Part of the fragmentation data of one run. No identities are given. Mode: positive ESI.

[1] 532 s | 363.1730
163.0717 / 12, 201.0900 / 14, 215.1048 / 12, 243.1742 / 24, 253.1645 / 16, 257.1496 / 11, 271.1673 / 59, 272.1763 / 16, 273.1773 / 13, 281.1543 / 21, 289.1843 / 18, 299.1643 / 100, 300.1709 / 26, 317.1781 / 29.

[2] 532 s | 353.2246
119.0886 / 25, 133.1001 / 35, 135.0794 / 73, 137.0956 / 35, 147.0795 / 26, 175.1109 / 34, 179.1083 / 28, 203.1781 / 56, 219.1381 / 22, 249.1840 / 38, 261.2204 / 26, 271.2059 / 26, 289.2159 / 100, 335.2232 / 34.

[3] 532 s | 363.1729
187.0781 / 9, 187.1128 / 9, 215.1357 / 7, 243.1725 / 19, 253.1602 / 11, 255.1754 / 13, 271.1702 / 51, 272.1708 / 13, 273.1833 / 18, 281.1505 / 22, 289.1810 / 14, 299.1645 / 100, 300.1652 / 25, 317.1728 / 28.

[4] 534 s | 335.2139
81.0697 / 36, 97.0650 / 59, 105.0697 / 61, 119.0841 / 37, 145.1005 / 47, 147.0795 / 100, 157.1004 / 36, 159.1162 / 40, 173.1339 / 38, 175.1089 / 32, 259.1664 / 48, 299.1985 / 42, 317.2027 / 46, 335.2186 / 32.

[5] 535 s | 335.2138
95.0854 / 31, 97.0650 / 67, 105.0701 / 65, 107.0856 / 28, 119.0861 / 49, 133.1008 / 31, 147.0805 / 100, 159.1170 / 40, 171.1153 / 35, 173.1316 / 41, 259.1686 / 60, 287.1997 / 33, 299.2033 / 31, 317.2144 / 56.

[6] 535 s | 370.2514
99.0414 / 12, 115.0752 / 20, 121.0631 / 8, 135.0785 / 12, 147.0827 / 11, 259.1751 / 8, 287.2015 / 18, 289.2175 / 16, 299.1972 / 14, 305.2097 / 12, 317.2080 / 38, 318.2168 / 9, 335.2205 / 100, 336.2249 / 21.

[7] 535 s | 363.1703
253.1613 / 18, 255.1823 / 19, 257.1833 / 15, 271.1704 / 57, 273.1855 / 42, 281.1570 / 23, 283.1735 / 16, 299.1644 / 100, 300.1711 / 25, 301.1829 / 21, 303.1906 / 15, 317.1751 / 27, 327.1664 / 27, 345.1541 / 14.

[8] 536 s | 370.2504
115.0769 / 19, 135.0784 / 9, 147.0791 / 16, 201.1247 / 7, 221.1522 / 8, 271.2029 / 7, 287.1960 / 9, 289.2128 / 11, 299.2031 / 16, 305.2106 / 13, 317.2072 / 43, 318.2171 / 13, 335.2234 / 100, 336.2270 / 22.

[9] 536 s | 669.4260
233.1750 / 4, 287.2043 / 5, 317.2271 / 4, 319.1721 / 4, 335.2208 / 100, 335.4035 / 4, 336.2271 / 26, 347.2618 / 4, 431.3190 / 5, 651.3868 / 8, 651.4471 / 6, 651.5649 / 4, 652.4269 / 5, 669.4358 / 69.

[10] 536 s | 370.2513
97.0647 / 9, 105.0703 / 6, 115.0751 / 17, 147.0811 / 13, 203.1435 / 12, 259.1699 / 10, 287.2021 / 7, 299.2041 / 14, 305.2122 / 9, 317.2098 / 40, 318.2202 / 8, 335.2209 / 100, 336.2237 / 23, 336.2736 / 6.

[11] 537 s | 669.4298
203.1449 / 3, 315.2266 / 2, 317.2098 / 7, 333.1932 / 2, 335.2206 / 100, 336.2234 / 23, 337.2301 / 4, 429.2659 / 2, 633.4019 / 2, 651.4111 / 7, 652.4185 / 4, 669.4323 / 53.

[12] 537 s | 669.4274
259.1994 / 2, 317.2085 / 9, 319.2198 / 3, 333.2152 / 3, 335.2216 / 100, 336.2230 / 15, 337.2107 / 3, 591.4310 / 2, 618.3667 / 2, 640.4305 / 3, 651.4272 / 8, 652.4299 / 4, 669.4296 / 55.

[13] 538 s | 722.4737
335.2205 / 100, 336.2249 / 18, 337.2289 / 3, 353.2162 / 2, 370.2562 / 15, 371.2639 / 5.

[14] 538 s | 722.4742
317.2019 / 2, 335.2223 / 100, 336.2266 / 21, 353.2350 / 2, 370.2574 / 20, 371.2644 / 3.

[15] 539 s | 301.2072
81.0795 / 2, 91.0561 / 4, 107.0494 / 2, 109.0647 / 100, 110.0675 / 9, 119.0574 / 2, 123.0788 / 11, 123.1159 / 4, 151.1118 / 28, 152.1131 / 3.

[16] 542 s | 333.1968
97.0655 / 40, 105.0748 / 27, 107.0869 / 25, 131.0844 / 41, 133.1006 / 40, 145.1013 / 100, 147.0797 / 47, 147.1132 / 24, 157.1013 / 28, 159.1141 / 37, 171.1161 / 27, 197.1285 / 26, 259.1646 / 32, 317.2114 / 47.

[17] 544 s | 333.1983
97.0642 / 15, 105.0701 / 15, 131.0866 / 18, 133.1006 / 14, 143.0848 / 14, 145.0997 / 100, 146.1022 / 17, 147.0790 / 13, 157.0996 / 17, 171.1186 / 13, 199.1406 / 14, 201.1627 / 30, 211.1484 / 14, 269.1894 / 13.

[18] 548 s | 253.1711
67.0550 / 23, 69.0329 / 34, 69.0705 / 34, 79.0539 / 31, 81.0696 / 100, 93.0695 / 25, 95.0860 / 98, 105.0697 / 46, 107.0864 / 40, 109.1023 / 69, 119.0854 / 46, 123.1170 / 42, 133.1026 / 40, 137.0960 / 26.

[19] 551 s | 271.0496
105.0677 / 70, 107.1072 / 46, 119.0498 / 34, 119.0806 / 40, 119.1110 / 33, 135.1185 / 33, 145.1044 / 40, 153.0189 / 56, 171.1136 / 100, 183.1066 / 40, 193.1787 / 32, 197.1272 / 70, 215.1408 / 34.

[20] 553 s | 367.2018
137.0961 / 11, 159.1114 / 10, 161.0906 / 13, 207.1353 / 10, 227.1441 / 12, 239.1824 / 11, 257.1881 / 22, 267.1685 / 13, 275.2014 / 100, 276.2021 / 23, 285.1859 / 41, 303.1937 / 63, 304.2009 / 19, 331.1899 / 17.

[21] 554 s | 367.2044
113.0630 / 4, 137.0972 / 18, 147.0801 / 5, 163.1184 / 4, 189.1289 / 9, 217.1584 / 6, 245.1516 / 6, 257.1899 / 10, 275.2006 / 100, 276.2032 / 19, 285.1830 / 18, 303.1958 / 58, 304.2004 / 13, 313.1868 / 5.

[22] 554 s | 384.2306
137.0952 / 12, 189.1274 / 5, 257.1996 / 6, 257.2476 / 5, 275.2002 / 51, 276.2101 / 11, 285.1828 / 10, 303.1953 / 100, 304.1982 / 19, 321.2036 / 20, 322.2072 / 5, 331.2079 / 6, 349.1962 / 23, 350.2002 / 5.

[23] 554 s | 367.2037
105.0690 / 3, 113.0599 / 3, 137.0971 / 12, 147.0780 / 3, 163.1071 / 3, 189.1264 / 9, 257.1913 / 9, 275.2004 / 100, 276.2046 / 21, 285.1843 / 14, 286.1853 / 4, 303.1961 / 63, 304.1996 / 12, 321.2036 / 5.

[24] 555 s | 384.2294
113.0596 / 5, 137.0984 / 5, 257.1862 / 6, 258.1937 / 3, 275.2003 / 51, 276.2062 / 12, 285.1823 / 15, 303.1947 / 100, 304.2017 / 25, 321.2044 / 19, 322.2122 / 3, 331.1872 / 5, 349.2000 / 19, 350.2049 / 4.

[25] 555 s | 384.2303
113.0614 / 4, 137.0965 / 11, 257.1910 / 7, 275.2015 / 62, 276.2038 / 12, 285.1873 / 13, 286.1835 / 3, 303.1965 / 100, 304.2016 / 24, 313.1791 / 4, 321.2049 / 14, 322.2080 / 8, 349.2020 / 16, 350.2002 / 4.

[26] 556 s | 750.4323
349.1990 / 5, 367.2128 / 100, 368.2148 / 21, 369.2145 / 3, 384.2390 / 45, 385.2422 / 11.

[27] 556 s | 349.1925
119.0853 / 17, 133.0997 / 16, 143.0831 / 14, 145.0993 / 15, 147.0827 / 33, 173.0948 / 25, 175.1083 / 16, 189.1270 / 28, 199.1487 / 18, 275.2013 / 63, 276.2004 / 18, 285.1830 / 34, 303.1932 / 100, 304.2022 / 31.

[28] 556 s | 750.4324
349.1994 / 7, 367.2115 / 100, 368.2151 / 21, 369.2159 / 4, 384.2364 / 48, 385.2410 / 8.

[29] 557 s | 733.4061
303.1949 / 4, 321.2072 / 3, 331.1926 / 2, 349.2014 / 26, 350.2048 / 6, 367.2119 / 100, 368.2166 / 21, 369.2307 / 3.

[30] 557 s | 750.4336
349.2040 / 6, 367.2112 / 100, 368.2142 / 21, 369.2197 / 3, 384.2396 / 47, 385.2400 / 10, 386.2443 / 3.

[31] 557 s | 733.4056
303.1926 / 6, 321.2052 / 4, 349.1986 / 30, 350.2077 / 5, 367.2116 / 100, 368.2141 / 21, 369.2200 / 2, 384.2468 / 2.

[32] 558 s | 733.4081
303.1960 / 5, 321.2051 / 3, 331.1852 / 2, 349.2009 / 28, 350.2033 / 10, 353.2292 / 2, 367.2119 / 100, 368.2149 / 24, 369.2198 / 4, 384.2329 / 2.

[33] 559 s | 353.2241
119.0818 / 6, 135.0831 / 6, 137.0964 / 8, 149.0958 / 6, 191.1057 / 6, 203.1439 / 17, 213.1622 / 9, 219.1357 / 6, 231.1741 / 7, 271.2068 / 11, 289.2169 / 100, 290.2215 / 19, 317.2041 / 7, 335.2225 / 8.

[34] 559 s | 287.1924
69.0690 / 8, 107.0835 / 7, 119.0874 / 8, 131.0870 / 9, 145.1100 / 18, 157.1011 / 100, 158.1063 / 14, 159.1163 / 12, 172.1216 / 7, 174.0633 / 7, 183.1188 / 8, 185.1233 / 10, 213.1625 / 36, 259.1711 / 23.

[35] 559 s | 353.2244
81.0677 / 9, 119.0844 / 9, 135.0784 / 11, 137.0932 / 8, 147.0803 / 14, 201.1298 / 9, 203.1436 / 13, 213.1624 / 10, 219.1354 / 10, 271.2075 / 15, 289.2160 / 100, 290.2213 / 14, 299.1955 / 8, 335.2232 / 8.

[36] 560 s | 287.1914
69.0696 / 14, 105.0715 / 8, 107.0817 / 7, 115.0740 / 9, 119.0852 / 8, 131.0860 / 16, 145.1000 / 21, 157.1008 / 100, 158.1034 / 8, 159.1143 / 15, 171.1148 / 14, 183.1160 / 9, 213.1671 / 27, 259.1671 / 20.

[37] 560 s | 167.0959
77.0370 / 32, 79.0551 / 68, 91.0552 / 67, 93.0705 / 43, 97.0275 / 7, 103.0490 / 10, 105.0691 / 100, 106.0748 / 13, 107.0866 / 53, 108.0908 / 7, 119.0857 / 10, 121.1022 / 77, 122.1058 / 7, 125.0989 / 16.

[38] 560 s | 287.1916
69.0723 / 8, 81.0684 / 10, 105.0719 / 7, 115.0735 / 12, 131.0839 / 25, 145.1022 / 18, 157.1015 / 100, 158.1078 / 13, 159.1149 / 8, 173.1293 / 10, 183.1179 / 14, 213.1624 / 29, 259.1733 / 21, 260.1642 / 9.

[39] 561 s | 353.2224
121.0629 / 12, 121.1054 / 10, 135.0814 / 20, 147.0814 / 10, 159.1129 / 11, 187.1452 / 10, 203.1477 / 12, 213.1598 / 12, 261.2193 / 11, 289.2162 / 100, 289.3041 / 12, 290.2193 / 21, 317.2101 / 13, 335.2231 / 11.

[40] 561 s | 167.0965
65.0401 / 8, 77.0392 / 29, 79.0546 / 70, 80.0497 / 7, 91.0548 / 56, 93.0696 / 45, 103.0535 / 20, 105.0706 / 100, 106.0745 / 25, 107.0862 / 83, 109.0623 / 8, 119.0885 / 10, 121.1017 / 63, 125.0964 / 24.

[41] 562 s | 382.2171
85.0623 / 8, 137.0986 / 13, 227.1293 / 9, 273.1885 / 22, 275.2003 / 64, 285.1891 / 22, 291.1877 / 12, 301.1918 / 9, 303.1979 / 100, 304.1916 / 17, 319.1917 / 18, 320.1937 / 10, 321.2025 / 15, 349.2039 / 28.

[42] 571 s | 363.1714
133.1006 / 13, 145.1081 / 11, 173.0976 / 22, 187.1074 / 17, 199.1070 / 13, 201.0887 / 14, 243.1732 / 20, 271.1654 / 63, 281.1504 / 21, 289.1789 / 17, 299.1624 / 100, 300.1691 / 17, 301.1767 / 14, 317.1733 / 16.

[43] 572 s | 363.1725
133.1021 / 12, 163.0717 / 15, 173.0956 / 15, 187.1086 / 11, 201.0900 / 13, 215.1078 / 10, 243.1739 / 31, 271.1707 / 44, 281.1535 / 15, 289.1836 / 24, 299.1622 / 100, 300.1659 / 17, 301.2057 / 13, 317.1737 / 23.

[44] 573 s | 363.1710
85.0638 / 18, 133.1004 / 19, 145.0973 / 14, 201.0892 / 18, 227.1755 / 14, 243.1795 / 23, 253.1574 / 27, 271.1712 / 40, 281.1546 / 17, 289.1792 / 19, 299.1631 / 100, 300.1719 / 27, 301.1858 / 20, 317.1721 / 22.

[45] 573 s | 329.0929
123.1135 / 18, 157.1082 / 16, 183.1148 / 37, 223.1430 / 30, 268.0706 / 100, 269.0733 / 23, 284.0731 / 20, 285.0897 / 16, 295.0677 / 26, 296.0688 / 59, 297.0634 / 17, 313.0709 / 32, 314.0751 / 50, 315.0769 / 16.

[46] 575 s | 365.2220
85.0637 / 100, 113.0586 / 72, 145.1082 / 9, 159.1166 / 10, 161.0941 / 13, 175.1484 / 8, 189.1209 / 8, 255.1670 / 12, 271.1652 / 16, 273.1936 / 12, 275.1994 / 12, 285.1847 / 13, 301.1878 / 13, 303.1862 / 10.

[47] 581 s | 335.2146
107.0841 / 34, 119.0853 / 29, 131.0857 / 21, 133.0998 / 32, 147.0793 / 100, 147.1095 / 20, 159.1139 / 18, 171.1178 / 17, 173.1309 / 24, 185.1293 / 17, 271.2069 / 35, 289.2163 / 50, 291.2291 / 19, 301.2146 / 19.

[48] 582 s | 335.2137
93.0713 / 16, 95.0846 / 21, 105.0696 / 16, 111.0815 / 19, 133.1010 / 22, 145.1017 / 15, 147.0806 / 100, 159.1180 / 17, 161.1319 / 18, 173.1312 / 18, 271.2048 / 30, 289.2167 / 43, 299.2007 / 26, 301.2108 / 19.

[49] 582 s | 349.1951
147.0780 / 25, 159.1186 / 11, 173.0969 / 24, 201.1245 / 11, 217.1911 / 11, 229.1559 / 18, 257.1869 / 23, 267.1768 / 44, 268.1765 / 15, 285.1834 / 100, 286.1885 / 25, 287.2013 / 12, 303.2028 / 25, 304.1982 / 10.

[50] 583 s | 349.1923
147.0775 / 21, 159.1112 / 10, 173.0966 / 29, 175.1107 / 10, 187.1108 / 12, 229.1568 / 11, 257.1538 / 14, 257.1871 / 14, 267.1706 / 38, 268.1805 / 10, 285.1859 / 100, 286.1884 / 18, 287.2025 / 9, 303.1945 / 19.

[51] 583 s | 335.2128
95.0848 / 23, 109.0996 / 14, 119.0877 / 16, 145.0987 / 17, 147.0799 / 100, 159.1142 / 18, 175.1140 / 15, 187.1100 / 14, 187.1446 / 14, 201.1238 / 13, 271.1998 / 22, 289.2150 / 38, 299.1978 / 15, 317.2084 / 19.

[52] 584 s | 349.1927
147.0786 / 17, 159.1158 / 8, 173.0956 / 34, 201.1258 / 9, 229.1565 / 8, 243.1670 / 7, 257.1914 / 16, 267.1733 / 42, 268.1772 / 8, 285.1831 / 100, 286.1860 / 15, 287.1949 / 9, 303.1963 / 26, 305.2063 / 7.

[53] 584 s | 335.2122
81.0697 / 14, 105.0675 / 13, 107.0848 / 15, 111.0780 / 14, 119.0851 / 14, 133.1013 / 30, 139.0376 / 15, 147.0812 / 100, 148.0850 / 13, 159.1148 / 18, 187.1093 / 14, 271.2061 / 24, 289.2147 / 34, 299.2021 / 14.

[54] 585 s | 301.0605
93.0694 / 7, 95.0848 / 10, 107.0838 / 6, 131.0844 / 14, 145.1102 / 11, 169.0985 / 6, 171.1169 / 7, 173.1450 / 6, 185.0900 / 6, 258.0377 / 6, 285.0396 / 10, 286.0480 / 100, 287.0558 / 29, 301.0641 / 47.

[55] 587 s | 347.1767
143.0856 / 11, 147.0804 / 41, 151.0770 / 16, 159.0753 / 13, 173.0958 / 35, 185.1249 / 11, 229.1572 / 100, 230.1604 / 19, 257.1919 / 21, 267.1758 / 16, 283.1656 / 13, 285.1810 / 51, 301.1805 / 18, 303.2072 / 18.

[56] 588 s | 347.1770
119.0878 / 8, 145.0998 / 10, 147.0798 / 26, 151.0763 / 8, 159.0798 / 8, 173.0970 / 11, 199.1489 / 11, 229.1586 / 100, 230.1627 / 23, 255.1743 / 17, 257.1841 / 13, 285.1853 / 23, 301.1790 / 19, 303.1919 / 10.

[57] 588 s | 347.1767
131.0801 / 5, 145.0984 / 5, 147.0817 / 16, 161.0892 / 6, 173.0944 / 8, 201.1602 / 5, 227.1391 / 8, 229.1582 / 100, 230.1669 / 16, 255.1677 / 7, 257.1951 / 8, 283.1809 / 5, 285.1836 / 12, 301.1794 / 15.

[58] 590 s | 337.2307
81.0699 / 18, 105.0676 / 24, 131.0848 / 29, 133.1005 / 29, 145.0966 / 32, 147.0785 / 18, 173.1323 / 19, 201.1226 / 16, 207.1393 / 18, 243.1751 / 19, 273.2168 / 16, 289.2137 / 24, 301.2169 / 100, 301.2759 / 17.

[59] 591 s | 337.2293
93.0702 / 16, 105.0718 / 18, 131.0861 / 16, 133.1010 / 36, 135.1178 / 13, 145.1004 / 22, 159.1155 / 23, 195.1393 / 15, 207.1351 / 14, 243.1808 / 21, 273.2133 / 22, 289.2126 / 26, 301.2142 / 100, 302.2215 / 21.

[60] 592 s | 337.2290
93.0684 / 22, 105.0683 / 17, 107.0837 / 18, 131.0856 / 31, 133.0985 / 28, 145.1022 / 18, 159.1157 / 17, 161.1324 / 18, 207.1355 / 30, 243.1733 / 15, 273.1893 / 16, 289.2157 / 25, 301.2155 / 100, 302.2197 / 23.

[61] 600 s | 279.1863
81.0690 / 13, 91.0540 / 14, 93.0690 / 18, 95.0861 / 15, 105.0724 / 12, 107.0864 / 14, 121.0643 / 10, 133.1008 / 100, 135.1142 / 18, 173.1292 / 13, 201.1653 / 10, 213.1662 / 13, 231.1799 / 11, 249.1776 / 8.

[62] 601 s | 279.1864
81.0687 / 10, 91.0539 / 7, 93.0676 / 13, 95.0882 / 11, 105.0676 / 14, 107.0844 / 17, 119.0843 / 9, 121.1018 / 9, 133.1013 / 100, 134.1026 / 11, 135.1185 / 12, 147.1130 / 12, 153.0874 / 7, 173.1310 / 15.

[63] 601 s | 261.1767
81.0666 / 8, 91.0533 / 14, 93.0710 / 9, 95.0865 / 13, 105.0704 / 36, 107.0851 / 23, 119.0854 / 19, 121.0649 / 9, 133.0994 / 100, 134.1059 / 12, 135.1164 / 11, 143.0830 / 9, 173.1342 / 12, 183.1323 / 9.

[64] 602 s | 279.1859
81.0685 / 9, 91.0533 / 15, 93.0700 / 12, 95.0839 / 13, 105.0703 / 14, 107.0857 / 14, 119.0850 / 15, 121.1000 / 9, 133.1017 / 100, 134.1050 / 13, 135.1165 / 23, 173.1321 / 16, 201.1607 / 9, 231.1708 / 9.

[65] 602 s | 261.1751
81.0681 / 10, 91.0552 / 13, 95.0831 / 16, 105.0707 / 32, 119.0848 / 14, 121.0977 / 9, 133.1005 / 100, 134.1052 / 8, 135.1129 / 11, 147.0802 / 11, 147.1173 / 8, 161.0963 / 8, 173.1314 / 11, 245.1610 / 7.

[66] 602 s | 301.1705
91.0566 / 5, 93.0721 / 7, 107.0846 / 6, 119.0838 / 5, 133.1013 / 8, 143.0843 / 5, 145.1014 / 5, 157.0962 / 8, 159.1140 / 7, 197.1328 / 7, 258.0534 / 6, 285.0435 / 8, 286.0486 / 100, 287.0500 / 14.

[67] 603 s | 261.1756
67.0546 / 10, 79.0526 / 14, 81.0695 / 24, 91.0552 / 12, 95.0852 / 16, 105.0704 / 39, 107.0849 / 19, 119.0871 / 14, 133.1018 / 100, 134.1023 / 12, 135.1116 / 15, 145.1090 / 12, 173.1299 / 14, 201.1616 / 15.

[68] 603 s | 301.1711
93.0716 / 7, 105.0694 / 6, 107.0829 / 5, 143.0859 / 5, 145.1039 / 6, 159.1140 / 6, 163.1098 / 7, 183.1181 / 5, 197.1295 / 7, 273.1833 / 5, 285.0327 / 9, 286.0459 / 100, 287.0531 / 13, 301.1755 / 6.

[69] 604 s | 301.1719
107.0842 / 7, 131.0868 / 6, 145.0999 / 7, 147.0770 / 5, 159.1144 / 7, 171.1208 / 7, 197.1319 / 17, 241.1579 / 10, 243.1816 / 6, 255.2046 / 5, 258.0421 / 5, 285.0406 / 6, 286.0469 / 100, 287.0495 / 23.

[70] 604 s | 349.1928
95.0862 / 17, 147.0803 / 64, 148.0834 / 26, 161.0930 / 15, 173.1057 / 17, 187.1101 / 15, 201.1283 / 15, 257.1918 / 46, 267.1739 / 31, 275.1708 / 17, 285.1853 / 100, 286.1912 / 27, 303.1953 / 88, 304.1997 / 19.

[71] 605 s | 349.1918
131.0845 / 20, 147.0810 / 53, 149.1024 / 16, 173.0963 / 22, 229.1627 / 21, 257.1895 / 30, 267.1801 / 18, 271.1701 / 15, 275.1688 / 37, 285.1858 / 100, 286.1968 / 16, 287.1985 / 20, 303.1944 / 75, 304.1971 / 15.

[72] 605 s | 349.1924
109.0651 / 19, 137.0951 / 19, 145.1007 / 29, 147.0813 / 64, 173.0944 / 25, 229.1968 / 26, 257.1902 / 48, 267.1766 / 28, 269.1949 / 23, 275.1682 / 47, 285.1828 / 100, 286.1876 / 24, 287.2024 / 23, 303.1985 / 71.

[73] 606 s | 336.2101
81.0705 / 25, 85.0635 / 27, 95.0867 / 28, 119.0827 / 22, 133.1003 / 31, 157.0980 / 22, 173.1293 / 30, 187.1466 / 23, 197.1362 / 38, 255.1709 / 56, 271.2057 / 25, 273.1858 / 100, 274.1899 / 24, 289.2122 / 26.

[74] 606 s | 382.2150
157.0999 / 15, 229.1954 / 20, 239.1762 / 15, 255.1764 / 27, 273.1852 / 30, 274.1894 / 17, 275.2009 / 19, 283.1719 / 44, 301.1805 / 40, 302.1687 / 18, 303.1950 / 51, 304.1968 / 15, 319.1871 / 100, 320.1961 / 23.

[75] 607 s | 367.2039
105.0675 / 15, 145.0996 / 19, 147.1160 / 14, 151.1151 / 14, 229.1945 / 76, 239.1823 / 20, 241.1978 / 14, 247.2053 / 24, 257.1898 / 31, 267.1733 / 15, 275.1989 / 32, 285.1813 / 24, 303.1968 / 100, 304.1989 / 14.

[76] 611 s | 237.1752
97.0639 / 24, 105.0723 / 12, 107.0850 / 13, 109.1012 / 12, 111.0808 / 68, 119.0846 / 13, 135.0801 / 28, 147.1185 / 14, 159.1174 / 15, 163.1135 / 23, 189.1284 / 33, 204.1497 / 88, 219.1742 / 100, 220.1820 / 16.

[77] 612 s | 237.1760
97.0649 / 27, 105.0723 / 16, 109.1008 / 24, 111.0803 / 75, 121.1014 / 16, 135.0802 / 23, 135.1127 / 12, 147.1170 / 19, 163.1124 / 21, 189.1265 / 45, 204.1517 / 65, 205.1552 / 16, 219.1757 / 100, 220.1868 / 20.

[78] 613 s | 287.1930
69.0683 / 18, 115.0743 / 17, 131.0848 / 18, 133.0987 / 17, 143.0859 / 18, 145.1005 / 15, 157.1018 / 100, 158.1113 / 16, 173.1359 / 10, 183.1151 / 13, 185.1321 / 13, 213.1638 / 40, 215.1757 / 13, 259.1712 / 26.

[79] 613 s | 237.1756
81.0723 / 12, 97.0651 / 19, 105.0681 / 19, 107.0849 / 11, 109.1038 / 12, 111.0809 / 55, 135.0739 / 10, 147.1148 / 13, 163.1112 / 15, 189.1256 / 18, 204.1495 / 75, 205.1551 / 12, 219.1739 / 100, 220.1768 / 11.

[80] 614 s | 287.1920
69.0699 / 12, 93.0676 / 8, 105.0677 / 10, 115.0747 / 11, 131.0862 / 23, 145.0996 / 19, 157.1014 / 100, 158.1045 / 11, 159.1153 / 8, 171.1176 / 10, 183.1150 / 9, 185.1376 / 10, 213.1630 / 27, 259.1700 / 11.

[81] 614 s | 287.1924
69.0690 / 12, 81.0691 / 8, 93.0686 / 8, 115.0746 / 5, 131.0864 / 17, 143.0870 / 6, 145.1017 / 15, 157.1008 / 100, 158.1049 / 9, 159.1183 / 6, 171.1153 / 8, 183.1164 / 11, 213.1623 / 23, 259.1701 / 11.

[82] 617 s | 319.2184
69.0688 / 27, 91.0536 / 16, 97.0654 / 17, 105.0696 / 21, 115.0742 / 32, 119.0851 / 18, 131.0853 / 22, 133.1006 / 100, 135.1174 / 16, 145.1024 / 32, 159.1162 / 17, 161.1308 / 28, 179.1422 / 27, 301.2147 / 19.

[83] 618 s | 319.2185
69.0699 / 19, 95.0853 / 16, 97.0658 / 19, 105.0686 / 18, 115.0747 / 20, 131.0856 / 16, 133.1014 / 100, 134.1054 / 11, 135.1170 / 16, 145.1012 / 20, 159.1156 / 21, 161.1336 / 19, 179.1413 / 24, 301.2187 / 26.

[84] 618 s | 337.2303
81.0717 / 17, 93.0704 / 23, 105.0702 / 18, 131.0846 / 32, 133.1020 / 100, 145.1037 / 35, 159.1146 / 32, 161.1337 / 17, 173.1322 / 24, 185.1329 / 20, 199.1459 / 18, 289.2201 / 18, 301.2150 / 84, 302.2209 / 19.

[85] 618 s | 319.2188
69.0692 / 14, 91.0540 / 12, 95.0853 / 13, 105.0701 / 18, 115.0752 / 17, 119.0849 / 12, 131.0854 / 14, 133.1017 / 100, 134.1028 / 11, 145.1020 / 22, 159.1168 / 13, 161.1318 / 12, 179.1424 / 12, 301.2168 / 22.

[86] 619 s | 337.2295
81.0706 / 19, 105.0711 / 22, 107.0847 / 20, 115.0736 / 23, 131.0844 / 30, 133.1013 / 100, 134.1047 / 18, 135.1169 / 21, 145.1011 / 37, 159.1193 / 30, 161.1318 / 21, 199.1483 / 26, 301.2170 / 66, 302.2200 / 25.

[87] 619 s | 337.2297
81.0693 / 21, 91.0542 / 23, 95.0862 / 20, 107.0864 / 22, 131.0861 / 35, 133.1007 / 100, 145.1008 / 51, 159.1169 / 42, 161.1321 / 25, 185.1313 / 18, 199.1468 / 28, 283.2037 / 19, 301.2160 / 77, 302.2231 / 21.

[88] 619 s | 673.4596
133.1030 / 4, 283.2051 / 8, 284.2141 / 3, 289.2179 / 9, 301.2157 / 89, 302.2203 / 25, 303.2220 / 3, 319.2285 / 100, 320.2294 / 24, 321.2244 / 4, 323.2386 / 2, 335.2263 / 4, 337.2375 / 19, 338.2429 / 3.

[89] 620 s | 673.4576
283.2065 / 5, 289.2169 / 11, 290.2174 / 2, 299.2022 / 3, 301.2150 / 97, 302.2201 / 18, 319.2264 / 100, 320.2299 / 25, 321.2243 / 3, 321.2896 / 3, 335.2279 / 4, 336.2263 / 2, 337.2333 / 16, 338.2396 / 4.

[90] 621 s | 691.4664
179.1348 / 8, 283.2052 / 6, 289.2183 / 8, 301.2164 / 60, 302.2168 / 21, 305.2264 / 5, 319.2271 / 100, 320.2271 / 21, 321.2069 / 6, 323.2233 / 17, 335.2096 / 5, 337.2334 / 32, 338.2407 / 5, 341.2239 / 7.

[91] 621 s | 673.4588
133.1003 / 6, 283.2027 / 7, 289.2085 / 8, 301.2162 / 92, 302.2202 / 26, 303.2309 / 5, 317.2056 / 5, 319.2278 / 100, 320.2307 / 19, 320.3134 / 4, 335.2211 / 6, 336.2200 / 4, 337.2335 / 13, 338.2398 / 5.

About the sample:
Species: Eremophila simulans
Acquired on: micrOTOF-Q II
Preparation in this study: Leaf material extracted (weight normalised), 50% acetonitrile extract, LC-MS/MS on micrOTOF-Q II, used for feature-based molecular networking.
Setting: eremean
Material: leaf extract
Phylogenetic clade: h12
Data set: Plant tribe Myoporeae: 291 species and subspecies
